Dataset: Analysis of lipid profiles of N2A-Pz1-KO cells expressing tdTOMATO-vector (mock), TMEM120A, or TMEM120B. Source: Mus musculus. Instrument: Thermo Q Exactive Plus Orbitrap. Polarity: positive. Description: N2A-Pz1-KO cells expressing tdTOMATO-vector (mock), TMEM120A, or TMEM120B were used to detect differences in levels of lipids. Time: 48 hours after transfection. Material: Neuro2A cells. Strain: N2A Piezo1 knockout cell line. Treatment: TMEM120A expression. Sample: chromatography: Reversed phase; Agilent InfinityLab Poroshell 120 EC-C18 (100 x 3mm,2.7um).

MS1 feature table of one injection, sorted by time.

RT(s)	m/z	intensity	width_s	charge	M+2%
607	339.250	1.7e5	10	1	-
607	334.295	9.6e4	15	-	-
607	464.313	1.7e5	12	-	-
608	699.370	9.8e4	14	1	-
609	428.306	9.1e4	11	-	-
609	488.311	1.5e5	10	1	-
609	497.424	1.2e5	18	-	-
610	405.321	2.1e5	15	-	-
610	550.288	2.1e5	13	-	-
610	499.280	9.8e4	15	-	-
610	427.302	3.8e5	13	-	-
610	626.438	9.1e4	12	-	-
611	668.347	1.7e5	11	-	-
611	675.260	1.6e5	8	-	-
611	319.263	1.4e5	12	-	-
611	730.567	9.6e4	12	1	-
611	420.310	2.9e5	11	-	-
611	697.362	2.1e5	11	1	-
611	697.337	1.6e5	11	1	-
611	444.274	1.3e5	93	-	-
611	674.462	9.8e4	12	1	-
612	425.302	7.0e5	16	1	-
612	680.449	3.8e5	21	1	-
612	425.266	2.1e5	8	1	-
612	315.252	9.3e4	12	-	-
612	582.340	9.2e4	11	-	-
612	726.416	2.1e5	13	-	-
612	596.355	1.4e5	12	1	-
612	300.289	1.2e5	12	-	-
612	711.397	1.2e5	11	-	-
612	669.350	8.6e4	8	-	-
613	495.327	1.9e5	15	1	-
613	408.259	1.0e5	12	-	-
613	682.465	4.7e5	20	-	-
613	379.284	4.4e5	11	1	-
614	401.266	7.5e5	11	1	-
614	377.266	3.1e5	13	1	-
614	309.275	1.0e5	9	-	-
614	355.284	1.8e5	11	-	-
614	337.273	1.7e5	10	1	-
